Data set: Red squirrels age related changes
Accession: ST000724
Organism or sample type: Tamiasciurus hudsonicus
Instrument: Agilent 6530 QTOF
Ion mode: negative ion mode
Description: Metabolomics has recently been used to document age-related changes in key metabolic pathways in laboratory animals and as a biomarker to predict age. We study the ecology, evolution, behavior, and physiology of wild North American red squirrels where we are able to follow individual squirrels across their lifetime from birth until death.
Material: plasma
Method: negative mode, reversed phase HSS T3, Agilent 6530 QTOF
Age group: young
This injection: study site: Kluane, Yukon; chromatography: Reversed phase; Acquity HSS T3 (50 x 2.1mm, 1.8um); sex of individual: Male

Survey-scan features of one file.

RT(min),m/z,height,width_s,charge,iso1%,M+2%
0.51,158.978,2.5e4,3,1,17,17
0.52,226.966,1.4e4,3,1,16,15
0.53,362.941,1.6e4,3,1,22,14
0.55,112.986,3.3e5,3,1,3,1
0.55,248.961,2.0e5,3,1,5,2
0.55,316.948,1.9e5,3,1,6,2
0.55,452.924,1.5e5,3,1,8,3
0.55,384.936,1.4e5,3,1,7,2
0.55,588.899,1.3e5,3,1,11,4
0.55,520.911,1.3e5,3,1,9,4
0.55,656.887,9.3e4,3,1,10,5
0.55,724.874,8.1e4,3,1,12,-
0.55,180.973,7.3e4,3,1,4,-
0.55,792.862,6.4e4,2,1,15,4
0.55,860.849,4.7e4,2,1,14,-
0.55,928.837,3.2e4,2,1,18,-
0.55,996.824,2.5e4,2,-,-,-
0.55,604.873,2.3e4,3,1,12,12
0.55,536.885,2.2e4,3,-,-,-
0.55,826.856,2.0e4,2,1,18,-
0.55,672.860,2.0e4,3,-,-,-
0.55,740.848,1.9e4,2,-,-,-
0.55,468.897,1.7e4,3,-,-,-
0.55,808.837,1.5e4,2,-,-,-
0.55,962.832,1.4e4,2,-,-,-
0.55,800.848,1.3e4,2,-,-,-
0.55,876.828,1.2e4,2,-,-,-
0.55,834.845,1.2e4,2,-,-,-
0.55,902.831,1.2e4,2,-,-,-
0.57,306.919,6.2e4,2,-,-,-
0.57,238.932,5.4e4,2,-,-,-
0.57,374.907,3.9e4,2,-,-,-
0.57,510.882,3.0e4,2,-,-,-
0.57,578.871,2.3e4,2,-,-,-
0.57,308.916,2.0e4,2,-,-,-
0.57,240.929,1.8e4,2,-,-,-
0.57,364.878,1.8e4,2,-,-,-
0.57,170.944,1.5e4,2,-,-,-
0.57,376.904,1.4e4,4,-,-,-
0.57,366.874,1.2e4,2,-,-,-
0.58,102.957,6.0e4,3,-,-,-
0.58,296.890,3.3e4,2,-,-,-
0.58,286.862,3.3e4,3,-,-,-
0.58,288.859,3.1e4,3,-,-,-
0.58,228.903,2.7e4,3,-,-,-
0.58,298.888,2.1e4,2,-,-,-
0.58,104.954,1.9e4,3,-,-,-
0.58,230.900,1.7e4,3,-,-,-
0.58,354.849,1.4e4,2,-,-,-
0.58,356.846,1.4e4,2,-,-,-
0.59,276.833,2.3e4,3,-,-,-
0.59,220.871,1.4e4,3,-,-,-
0.59,218.874,1.3e4,3,-,-,-
0.59,278.830,3.3e4,3,-,-,-
0.59,280.827,1.5e4,3,-,-,-
0.60,154.062,1.5e4,2,-,-,-
0.66,185.021,4.0e4,3,1,7,-
0.66,179.055,3.3e4,3,-,-,-
0.66,130.061,1.5e4,2,-,-,-
0.67,256.058,1.8e4,3,1,11,-
0.67,477.142,1.4e4,4,-,-,-
0.67,161.010,1.1e4,4,-,-,-
0.69,377.085,3.5e5,4,1,14,35
0.69,133.014,1.7e5,3,-,-,-
0.69,435.043,6.2e4,4,1,15,70
0.69,539.136,4.6e4,3,1,21,38
0.69,199.037,3.0e4,4,1,8,32
0.69,144.030,2.4e4,4,-,-,-
0.69,264.057,2.3e4,3,1,17,33
0.69,493.001,2.0e4,4,-,-,-
0.69,494.998,1.9e4,4,1,16,33
0.69,167.020,1.9e4,5,-,-,-
0.69,119.035,1.3e4,13,-,-,-
0.69,597.094,1.2e4,3,1,24,67
0.69,228.080,1.2e4,3,-,-,-
0.69,552.957,1.1e4,4,1,17,48
0.70,105.019,2.7e4,5,1,4,-
0.71,145.015,3.0e5,3,-,-,-
0.71,116.000,6.2e4,4,-,-,-
0.71,101.025,5.0e4,3,-,-,-
0.71,202.974,3.6e4,4,-,-,-
0.71,224.957,2.5e4,3,-,-,-
0.71,314.073,1.9e4,4,-,-,-
0.71,476.126,1.8e4,3,-,-,-
0.71,87.009,1.2e4,4,-,-,-
0.72,134.010,1.6e5,3,-,-,-
0.72,197.808,4.8e4,6,1,3,43
0.72,195.811,3.9e4,6,-,-,-
0.72,269.029,1.6e4,4,-,-,-
0.75,279.039,2.8e4,9,-,-,-
0.75,191.020,2.6e5,4,1,7,-
0.75,248.979,3.0e4,4,1,8,37
0.75,270.960,1.8e4,4,-,-,-
0.77,151.006,1.7e4,4,1,6,-
0.78,147.029,6.4e4,4,-,-,-
0.84,146.982,4.9e4,6,1,3,31
0.85,201.038,1.1e5,6,1,8,-
0.85,269.087,4.1e4,6,1,11,4
0.85,125.001,3.7e4,6,-,-,-
0.85,126.998,1.3e4,5,-,-,-
